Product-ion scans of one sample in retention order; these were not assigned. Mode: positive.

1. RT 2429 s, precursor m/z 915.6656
#mz,height
265.8813,5
361.1808,5
467.4823,5
469.3600,100
673.7070,7
781.8463,5
828.8887,9
830.6364,12
855.9072,9
857.5977,4
872.0520,4
877.7915,6
883.9174,4
897.7942,6

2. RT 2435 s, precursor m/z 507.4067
#mz,height
224.9440,15
282.7997,5
284.0366,6
409.2562,6
421.9754,5
433.2340,9
447.3206,20
449.1837,23
450.0336,26
451.1766,25
461.2289,9
471.4930,17
489.3974,100
490.3668,23

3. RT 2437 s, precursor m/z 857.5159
#mz,height
124.9997,2
184.0729,100
185.0763,3
283.0184,33
284.0222,5
576.5054,6

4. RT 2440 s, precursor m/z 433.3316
#mz,height
127.1267,4
141.1616,6
149.0694,9
208.9272,8
210.9858,12
275.0768,25
289.2132,9
307.3150,4
318.9504,8
320.9038,100
321.9462,8
322.9996,57
323.8947,4
415.4004,6

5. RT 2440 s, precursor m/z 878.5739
#mz,height
103.9252,5
133.0151,4
146.9820,8
184.0731,100
190.9643,4
213.2627,4
286.9894,31
316.8553,5
407.0487,4
458.4547,5
474.7080,5
539.6978,5
819.6337,5
842.0846,5

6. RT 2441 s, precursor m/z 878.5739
#mz,height
286.9509,14
479.4473,19
601.3739,11
684.3389,11
689.4899,27
702.3198,13
791.7887,17
793.6052,24
819.7112,100
820.3239,26
821.9629,18
832.6761,19
850.4977,11
859.9110,11

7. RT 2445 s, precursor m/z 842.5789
#mz,height
184.1354,18
403.4852,18
449.3121,87
450.3910,100
463.2418,26
503.1761,25
600.5236,21
622.6833,28
661.1912,21
701.8464,23
710.2615,28
755.3345,18
757.6533,24
824.6189,81

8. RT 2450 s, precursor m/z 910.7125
#mz,height
284.0254,17
627.4270,9
648.5398,23
649.5516,38
650.6038,32
651.5901,100
666.3810,20
693.2585,16
726.7177,12
767.5824,13
791.5951,25
837.3942,9
851.5265,17
893.6266,26

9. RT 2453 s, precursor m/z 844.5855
#mz,height
184.0145,7
464.4072,5
502.5191,10
626.4060,8
659.6626,100
672.6504,21
732.6008,12
757.6841,7
785.5880,10
786.7070,9
788.5863,75
798.6539,6
803.4948,5
826.8325,9

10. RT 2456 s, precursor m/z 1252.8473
#mz,height
465.3442,54
597.4188,43
895.4941,68
903.6462,41
929.4615,32
938.5079,66
947.7791,35
971.1498,43
1016.3646,32
1113.6339,37
1208.5569,91
1209.8661,85
1214.3048,34
1234.6648,100

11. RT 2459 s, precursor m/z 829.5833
#mz,height
447.0776,21
463.1211,20
548.2058,28
560.8912,16
565.3690,44
612.3091,100
628.3887,16
662.6278,27
725.9655,23
773.5089,42
786.5627,22
787.3181,32
805.1749,16
812.3652,25

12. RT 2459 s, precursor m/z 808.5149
#mz,height
152.0067,66
153.0107,7
184.0731,5
219.1743,36
220.1777,27
221.1805,6
241.1561,29
242.1595,22
370.1740,45
371.1772,55
372.1792,22
589.3438,17
590.3466,22
808.5143,100

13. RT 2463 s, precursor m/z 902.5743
#mz,height
287.1440,70
469.3359,33
593.7037,34
643.5507,38
648.1184,35
702.5321,57
717.7629,73
762.5092,34
817.6282,100
842.5349,48
847.5718,93
849.5693,100
861.5111,45
884.5754,85

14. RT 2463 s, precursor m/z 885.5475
#mz,height
283.0043,69
284.0632,23
285.0339,11
449.0415,10
603.6609,12
624.7703,41
625.6259,100
643.6255,11
649.2789,9
667.5031,17
731.5966,15
849.9912,7
867.5448,18
868.5055,13

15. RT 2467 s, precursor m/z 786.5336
#mz,height
184.0328,96
215.1865,31
447.1419,40
471.2936,35
501.5538,28
568.2959,100
656.3704,46
674.6165,35
701.5062,29
709.4536,37
726.3635,28
727.5098,40
757.3616,35
768.6329,69

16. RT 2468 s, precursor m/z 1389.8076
#mz,height
733.4411,19
734.4304,12
825.4402,20
952.6577,96
953.5323,37
984.4668,14
987.6139,18
1067.0819,13
1157.5449,20
1169.8947,15
1170.8353,91
1171.7292,100
1270.0542,15
1371.7904,53

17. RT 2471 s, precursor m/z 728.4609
#mz,height
184.0608,30
219.1864,13
303.0252,9
354.0241,12
546.4155,17
618.5274,30
647.9812,6
668.6290,21
669.5842,100
671.1683,46
672.4923,18
693.8243,24
696.6752,9
710.5062,37

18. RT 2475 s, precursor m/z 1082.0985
#mz,height
504.2191,10
538.7958,25
611.4581,11
634.4728,6
736.5178,39
828.1354,21
919.8964,33
993.3251,27
1038.7999,34
1045.8558,51
1063.7576,70
1064.8951,100

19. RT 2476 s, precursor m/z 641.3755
#mz,height
194.9116,100
329.1346,13
397.2805,16
413.6534,11
549.6740,9
567.6229,16
581.4673,17
584.8570,19
588.2524,12
598.8132,9
606.5695,25
609.3502,13
614.0038,9
623.4346,98

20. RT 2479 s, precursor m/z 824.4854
#mz,height
300.1549,11
456.2691,12
465.1923,9
519.5062,10
542.7930,10
641.5037,55
681.5781,9
683.5791,9
726.7300,23
753.4355,13
765.4918,100
766.3300,12
806.5240,21
817.0411,17

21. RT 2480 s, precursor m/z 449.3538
#mz,height
86.1218,5
99.0669,18
100.0983,5
141.1448,100
142.1553,92
143.1287,16
150.0174,11
156.1418,5
289.1406,38
290.1163,95
291.1803,86
307.2383,23
308.1115,61
309.2048,84

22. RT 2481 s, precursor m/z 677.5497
#mz,height
124.9997,3
184.0729,100
185.0766,30
186.0773,13

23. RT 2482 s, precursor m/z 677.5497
#mz,height
183.9890,100
185.0123,34
186.0885,21
459.1866,4
474.3680,3
485.3704,4
493.1455,3
499.3705,3
616.4854,4
618.4255,6
621.4655,3
659.5566,33
661.5389,8
669.2312,5

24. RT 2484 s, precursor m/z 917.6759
#mz,height
469.5225,17
470.5190,100
471.5573,28
655.3065,15
662.3085,20
673.4989,15
701.3518,16
737.5880,16
830.8591,61
832.5677,32
879.5780,30
881.5734,99
899.6478,75
908.5837,22

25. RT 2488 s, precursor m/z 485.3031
#mz,height
171.0453,14
197.0875,95
232.1653,99
329.3650,36
370.0885,20
388.1335,15
425.1395,88
426.3779,77
427.4129,100
429.2481,52
457.3753,25

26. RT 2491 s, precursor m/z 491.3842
#mz,height
223.9560,73
287.2032,18
382.1282,10
429.4499,17
462.9600,36
473.4831,100
477.1471,75

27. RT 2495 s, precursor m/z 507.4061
#mz,height
214.1623,6
225.0037,15
234.9231,7
309.1477,6
353.1794,5
366.3973,9
449.9778,11
453.3467,7
462.7365,12
464.3120,10
465.2307,19
476.2878,5
489.4161,100
490.3080,11

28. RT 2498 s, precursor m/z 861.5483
#mz,height
475.3228,26
505.2167,100
523.2855,60
537.2836,18
541.9968,27
687.4950,17
718.5112,30
737.1384,29
774.5951,38
776.6158,72
823.5634,20
825.5051,19
830.1971,34
843.4199,37

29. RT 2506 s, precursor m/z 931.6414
#mz,height
146.0910,6
244.7536,7
283.0185,8
286.9898,100
287.9934,17
288.9974,10
304.9998,9
511.7831,5
513.5244,6
538.4848,6
560.4691,5
671.4539,8
750.4330,7
808.5925,6

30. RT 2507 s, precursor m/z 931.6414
#mz,height
286.9406,100
648.3951,39
671.5747,56
786.6106,28
809.6018,30
844.4906,47
845.5240,24
846.4814,24
870.9032,25
871.7184,24
872.5847,24
887.4819,27
909.1483,26
913.6962,63

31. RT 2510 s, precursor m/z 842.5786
#mz,height
184.1045,31
262.2886,75
487.2649,28
500.5611,99
502.6955,31
518.6176,100
538.4650,29
662.4723,61
670.7513,24
680.6123,77
755.5984,62
783.5146,39
806.7981,25
824.7363,92

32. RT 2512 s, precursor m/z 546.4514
#mz,height
345.1176,8
346.1222,11
367.3809,5
382.9516,7
403.4584,7
406.2863,11
447.4788,33
452.3846,6
486.3853,11
503.5338,5
516.3102,5
524.3790,7
528.2682,15
529.3640,100

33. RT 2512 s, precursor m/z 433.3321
#mz,height
98.9842,100
149.0231,14
208.9527,19
210.9499,26
212.9461,3
320.9173,4
322.9154,4

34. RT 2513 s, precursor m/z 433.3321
#mz,height
120.8914,10
151.0078,17
227.0819,27
289.2122,19
314.7851,29
319.0286,11
320.8868,100
322.9566,96
324.0819,21
343.1621,19
348.8137,8
351.2552,15
353.3426,27
376.9919,12

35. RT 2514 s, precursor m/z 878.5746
#mz,height
597.5803,17
666.4812,14
695.6254,14
698.8611,39
774.7059,14
791.5759,51
793.6418,36
818.5706,13
819.7354,100
821.0634,21
825.6604,14
853.9596,23
860.4990,51
861.6166,19

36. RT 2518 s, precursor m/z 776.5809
#mz,height
184.0844,47
416.4106,43
492.4325,64
522.4911,100
548.2008,87
631.0339,34
652.8368,49
678.6504,32
685.4105,30
717.2098,35
717.9724,40
732.6974,67
749.6726,32
770.4099,59

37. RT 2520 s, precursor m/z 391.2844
#mz,height
149.0559,86
151.1848,3
167.0481,9
177.0140,6
187.1076,3
237.2094,3
247.1215,3
261.1792,28
279.1212,100
331.2608,3
339.2998,8
347.2480,6
373.4513,17
374.0933,3

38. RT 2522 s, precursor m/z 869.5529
#mz,height
287.9478,29
459.4270,33
470.3080,24
503.1384,77
584.7633,40
597.5082,44
609.6949,100
613.3538,34
697.6168,26
749.4452,28
784.6393,73
809.2635,29
810.5222,32
851.2786,48

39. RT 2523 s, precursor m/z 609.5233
#mz,height
113.0621,7
141.1489,11
159.0867,10
169.1111,17
189.0498,6
190.9883,5
239.1879,10
281.2203,100
311.2790,6
325.2429,6
369.2401,29
525.4578,6
596.5060,6
604.3609,10

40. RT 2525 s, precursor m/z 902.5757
#mz,height
545.3108,53
575.4008,46
592.0468,48
619.3818,36
657.2256,61
692.2576,45
768.6466,35
813.3225,40
816.9653,35
843.5873,67
846.6012,33
859.4680,39
884.9497,100
893.6615,36

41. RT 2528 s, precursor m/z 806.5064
#mz,height
146.9814,1
152.0064,7
184.0729,9
185.0771,1
219.1739,5
241.1557,5
370.1734,23
588.3400,16
623.5009,2
747.4927,1
806.5065,100

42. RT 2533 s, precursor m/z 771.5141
#mz,height
120.9661,59
184.0729,49
185.0764,6
195.0024,10
257.2468,2
313.2732,100
335.2549,7
339.2888,98
361.2708,13
415.2224,3
433.2317,67
441.2382,3
459.2475,64
771.5126,4

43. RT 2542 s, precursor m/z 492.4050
#mz,height
163.1345,38
236.9799,68
403.9765,94
429.3682,100
450.0990,85
450.9318,90
464.2793,38
474.8035,39

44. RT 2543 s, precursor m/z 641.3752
#mz,height
273.0182,42
329.2731,96
339.2170,49
385.2697,67
513.4507,71
519.5957,78
531.5139,67
556.4863,61
567.3129,73
584.5671,81
597.3631,75
623.6054,53
624.5743,100
632.2435,84

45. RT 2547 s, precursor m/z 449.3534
#mz,height
86.1069,4
100.1255,6
141.0409,56
142.1065,47
143.1049,14
150.9923,4
167.1141,3
289.1094,42
290.1678,85
291.1167,100
308.2316,19
309.1677,28
392.9755,7
431.1877,3

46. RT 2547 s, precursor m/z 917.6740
#mz,height
469.3710,52
470.3228,100
471.3299,65
899.3910,2

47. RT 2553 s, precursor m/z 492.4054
#mz,height
202.8363,29
278.2029,42
365.2312,22
404.1082,100
436.1135,51
447.4099,22
474.3528,52
475.1376,27
476.0705,32

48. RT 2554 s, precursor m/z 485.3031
#mz,height
122.9681,48
215.2230,32
252.9659,34
313.1512,41
325.3539,24
337.2031,22
344.2152,29
345.2234,30
353.1845,41
365.2935,28
425.1091,89
450.3317,27
456.8472,23
467.3757,100

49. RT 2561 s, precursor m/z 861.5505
#mz,height
348.1638,37
506.2570,40
512.3942,49
593.0308,37
697.7366,38
700.4598,81
724.7076,87
764.7926,53
775.9529,29
800.5355,29
806.4766,54
834.3993,31
842.1366,25
844.5685,100

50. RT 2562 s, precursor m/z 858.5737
#mz,height
183.9982,100
185.0887,8
282.9423,47
283.9031,11
576.5688,11
598.6291,53
673.6400,30
771.6086,12
799.5652,34
815.3508,8
822.4391,8
840.5654,25
841.4952,13
849.0754,17

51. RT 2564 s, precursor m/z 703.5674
#mz,height
184.0347,100
185.0798,15
381.9998,17
392.1343,18
429.1973,13
498.5308,14
520.3809,41
534.6089,20
547.5441,14
560.6960,22
589.8556,20
660.4896,24
686.5272,42
687.3876,23

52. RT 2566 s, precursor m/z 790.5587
#mz,height
184.1221,26
222.1809,6
460.2786,7
496.4633,7
506.4828,7
524.3740,7
607.3993,9
649.4672,17
717.5125,20
754.1879,7
768.3804,7
772.3463,25
774.1738,6
790.5530,100

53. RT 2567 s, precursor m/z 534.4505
#mz,height
274.2520,8
369.4193,8
393.4566,9
395.4411,9
409.4290,16
452.1913,12
454.2079,7
463.1455,11
474.4197,24
485.3412,9
491.3217,14
499.5888,6
516.5977,100
517.4959,35

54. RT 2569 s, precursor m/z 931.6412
#mz,height
287.0660,100
287.8913,6
483.3293,4
583.4077,4
667.7015,6
671.5255,28
689.4868,6
751.5010,5
769.5916,4
843.1862,5
844.7614,18
871.5677,15
873.6027,5
913.5081,10

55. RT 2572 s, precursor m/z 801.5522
#mz,height
184.1594,88
444.1757,42
462.5414,27
497.7845,22
515.9375,23
581.3870,25
689.3115,20
697.0585,42
700.7552,20
741.5989,26
742.5509,26
763.4231,20
783.5245,100
784.4440,58

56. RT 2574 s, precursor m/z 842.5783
#mz,height
262.2313,71
463.3793,28
500.5102,100
564.5150,29
586.2401,83
681.1678,41
755.6987,27
757.5676,31
768.4059,39
782.4852,32
783.8165,45
786.6885,44
805.0681,41
825.5819,45

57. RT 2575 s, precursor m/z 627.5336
#mz,height
175.1370,6
189.1689,6
247.2220,5
265.1544,24
271.2944,9
289.2969,11
321.2969,12
327.3150,5
339.2350,10
341.3842,13
342.2803,7
345.2572,50
553.6617,8
627.5263,100

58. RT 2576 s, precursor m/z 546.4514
#mz,height
303.0336,7
330.1800,14
346.1594,53
372.1056,11
376.2309,7
417.3601,9
447.3405,8
448.3333,13
458.8833,7
470.5216,7
486.5597,14
488.5239,10
528.5638,17
529.4664,100

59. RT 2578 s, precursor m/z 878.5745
#mz,height
125.0010,4
146.9820,5
184.0729,100
208.9544,4
261.0405,4
269.1424,4
344.2464,4
551.8559,4
614.3099,4
791.4572,21
793.4941,27
803.8075,4
819.6225,7
873.3683,4

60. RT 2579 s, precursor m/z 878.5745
#mz,height
523.6377,9
575.5109,7
578.6464,6
679.4680,6
789.4761,7
791.5264,100
793.5554,43
816.8020,11
818.4966,8
819.7161,58
820.5573,20
821.5160,6
860.4409,20
861.6763,9

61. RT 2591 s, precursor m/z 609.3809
#mz,height
104.1069,42
173.8176,7
176.8135,6
184.0730,100
184.9544,6
185.0770,14
259.1087,7
301.1579,6
365.3738,7
399.8468,6
469.9894,7
541.9921,6
552.0333,6
556.2947,7

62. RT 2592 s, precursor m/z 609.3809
#mz,height
197.2393,20
355.2133,66
371.1845,43
430.1284,27
467.4638,20
536.7391,57
540.7651,20
545.1370,35
549.4784,70
550.9575,22
563.7125,55
565.4697,37
591.5391,100
592.2412,23

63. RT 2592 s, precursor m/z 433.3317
#mz,height
210.9726,11
212.8455,7
289.3385,10
321.0197,87
321.8278,13
323.0143,100
331.0354,10
345.2166,8
348.0988,4
351.2381,5
377.0758,9
397.1032,14
412.3616,7
415.2835,18

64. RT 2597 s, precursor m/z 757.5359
#mz,height
95.0852,5
146.9818,6
149.0446,8
155.0101,25
184.0728,100
185.0764,12
195.0024,22
207.9969,5
265.2513,9
281.0512,9
299.0607,8
339.2885,46
355.0690,5
359.0273,6

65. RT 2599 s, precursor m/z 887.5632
#mz,height
179.0499,6
184.0729,100
185.0762,14
291.0997,7
317.0549,6
345.2763,7
370.0466,5
433.1424,5
448.4112,5
540.4805,7
627.5353,31
802.4969,6
809.4221,5
869.4712,5

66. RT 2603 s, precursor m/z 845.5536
#mz,height
184.0729,62
185.0759,6
252.2681,13
253.2722,6
264.2681,100
265.2717,59
282.2791,11
283.0172,13
385.2696,5
474.4397,5
505.5130,7
521.1653,5
521.5129,8
772.1318,5

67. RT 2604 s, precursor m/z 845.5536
#mz,height
264.2112,42
282.8734,16
459.2354,14
502.5540,49
503.5905,100
505.3513,30
520.6172,24
521.5396,85
563.5718,25
585.6739,50
673.4651,18
803.4092,14
827.4952,30
828.5839,18

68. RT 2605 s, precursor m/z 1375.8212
#mz,height
398.2467,11
683.6805,16
735.7711,15
858.0775,9
1002.6412,10
1019.4717,11
1114.2241,10
1183.9808,22
1290.8606,11
1313.8113,13
1315.6598,11
1319.8361,8
1358.0906,28
1375.8219,100

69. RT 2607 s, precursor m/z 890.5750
#mz,height
184.0728,4
268.9797,3
286.9898,100
287.9933,18
304.9972,3
487.5715,2
510.0865,2
603.4469,2
803.5487,9
872.4904,3

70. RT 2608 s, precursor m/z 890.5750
#mz,height
286.9131,100
288.0377,18
577.7073,5
648.6531,4
665.8043,5
728.4126,7
748.7976,5
790.5575,4
803.7034,36
831.7054,8
846.7338,8
863.2925,7
870.5696,5
872.5341,19

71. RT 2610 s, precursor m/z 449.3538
#mz,height
99.1007,12
100.0998,5
141.1190,60
142.1723,38
150.0167,11
289.2058,34
290.1848,100
291.1539,91
308.2990,14
309.2363,25
389.3192,5
431.5154,12
438.2722,5
449.3602,23

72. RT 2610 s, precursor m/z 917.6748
#mz,height
114.0868,3
226.2667,3
283.0193,14
286.9899,100
305.0006,4
335.3466,4
336.6534,4
387.8596,5
459.7771,4
553.9748,4
562.9735,3
604.5629,4
818.8677,4
823.9619,4

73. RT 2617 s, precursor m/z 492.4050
#mz,height
236.2807,4
238.9359,3
264.2571,10
282.1849,5
329.3372,3
381.0294,3
433.3336,3
435.4123,8
450.0894,5
457.2263,2
464.4664,3
474.3397,20
490.3440,2
492.3979,100

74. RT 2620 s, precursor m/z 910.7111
#mz,height
184.0733,15
265.0109,3
283.0184,100
284.0220,17
324.1721,2
447.3405,2
628.5368,15
650.5203,5
696.9592,2

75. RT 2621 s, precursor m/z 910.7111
#mz,height
184.0695,3
282.9408,48
284.0129,9
627.6711,4
628.5947,20
649.5992,15
650.5609,100
651.5332,9
668.5033,13
850.6115,5
883.5278,3
884.6624,3
892.6578,6
893.6913,7

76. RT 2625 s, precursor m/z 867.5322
#mz,height
282.9592,39
581.3975,3
585.5757,100
607.5494,83
608.2870,3
625.5682,13
793.6106,2
811.6039,2

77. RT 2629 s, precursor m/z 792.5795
#mz,height
184.1410,100
430.3813,11
474.5178,12
529.0139,13
593.5671,11
628.5126,14
651.6017,22
668.7880,24
694.5349,13
698.3641,12
732.4723,15
733.5503,44
748.9303,11
750.7142,16

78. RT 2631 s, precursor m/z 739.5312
#mz,height
154.9174,4
210.9712,6
247.1374,4
265.2308,16
285.1987,4
303.2151,12
321.2681,6
401.3161,8
419.3248,8
457.2754,7
475.3608,8
603.5861,26
604.6208,9
739.5419,100

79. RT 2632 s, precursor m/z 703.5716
#mz,height
166.0795,4
184.0661,100
186.0235,3
324.1097,2
344.1253,5
422.4457,3
448.3279,2
518.4711,3
600.5317,2
602.4259,5
644.7266,5
672.4459,7
675.4140,3
686.6582,10

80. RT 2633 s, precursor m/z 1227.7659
#mz,height
520.3430,31
606.3301,40
682.6744,30
844.6760,42
936.4541,65
945.3907,34
990.4525,43
1023.9032,36
1040.9817,51
1079.9062,33
1179.5518,42
1208.8053,46
1210.0255,100
1219.4752,58

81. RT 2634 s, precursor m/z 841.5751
#mz,height
485.2526,23
503.2548,11
577.3635,19
656.6905,14
701.6160,7
722.6451,10
743.8134,11
756.7620,11
767.4679,100
781.6445,10
782.5846,12
797.5524,10
823.5049,62
824.6674,22

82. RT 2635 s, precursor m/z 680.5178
#mz,height
184.0730,100
185.0766,27
186.0774,13
680.5121,3

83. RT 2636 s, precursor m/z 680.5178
#mz,height
184.0309,45
244.1597,69
388.3426,55
428.9883,33
537.5850,36
555.3453,37
613.1218,36
619.5742,53
620.6094,46
621.5884,44
638.9200,45
658.4792,43
662.5097,74
663.5259,100

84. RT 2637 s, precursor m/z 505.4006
#mz,height
153.1228,32
169.1520,33
193.0789,46
219.1567,58
315.2051,42
371.3828,48
413.8355,36
417.2812,36
420.3380,40
445.4287,36
446.2194,43
475.5192,52
488.3582,96
497.4160,100

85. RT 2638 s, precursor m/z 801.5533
#mz,height
183.9818,85
184.9586,30
306.9662,22
444.3091,22
491.3565,17
521.1011,20
535.6334,18
618.7458,19
703.4971,22
704.7705,21
742.6201,100
772.8629,22
783.5562,96
784.6920,27

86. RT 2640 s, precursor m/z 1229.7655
#mz,height
522.7854,12
623.7274,13
743.6426,11
795.7260,14
873.6206,11
879.3927,17
957.8267,12
973.4983,14
1007.7355,14
1056.7837,10
1155.7195,18
1169.5408,20
1170.4968,28
1211.8208,100

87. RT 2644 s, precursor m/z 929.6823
#mz,height
286.9745,11
469.2899,13
483.3791,14
631.0816,13
643.3240,18
665.4653,100
666.3672,14
687.5205,21
767.5602,9
844.5276,12
869.5420,12
893.4677,6
911.5673,14
929.6750,45

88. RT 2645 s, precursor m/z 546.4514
#mz,height
220.1783,2
345.1787,2
346.2132,7
403.2490,3
406.2921,2
447.4805,8
449.9442,2
486.3124,2
488.3343,3
500.4081,2
511.2906,5
528.3171,17
529.4348,100
538.0393,2

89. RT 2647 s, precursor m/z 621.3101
#mz,height
215.0764,3
222.9828,2
241.1924,4
271.1821,10
279.1389,3
335.2012,12
351.2241,3
377.1614,2
433.1311,24
434.0998,3
453.2003,3
509.2325,27
565.2454,65
621.3152,100

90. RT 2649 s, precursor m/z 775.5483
#mz,height
184.0724,100
185.0906,18
339.2706,22
343.1864,8
371.3647,6
491.4734,6
505.4292,6
603.7842,8
659.4966,6
677.7174,7
688.2208,6
716.5697,22
725.2843,8
757.5148,23

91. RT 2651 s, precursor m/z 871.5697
#mz,height
282.9554,53
302.7827,5
505.3342,12
515.2382,13
517.5304,5
560.6288,5
585.4839,6
589.4517,28
611.6326,100
655.1915,5
743.3602,7
815.2433,5
826.9728,9
853.6783,13

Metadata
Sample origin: Homo sapiens
Acquired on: LTQ Orbitrap Velos
Preparation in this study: MPLEx chloroform/methanol extraction of cell monolayers; lipid (organic) phase analysed by LC-MS/MS on an LTQ Orbitrap Velos, positive mode, C18 (HSST3) column.
Method: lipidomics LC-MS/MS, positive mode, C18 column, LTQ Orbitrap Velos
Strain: Calu-3
Treatment: mock infection
Material: cultured lung cells, lipid extract
Time: 0 h
Extract: MPLEx chloroform/methanol, organic phase (lipids)
Study: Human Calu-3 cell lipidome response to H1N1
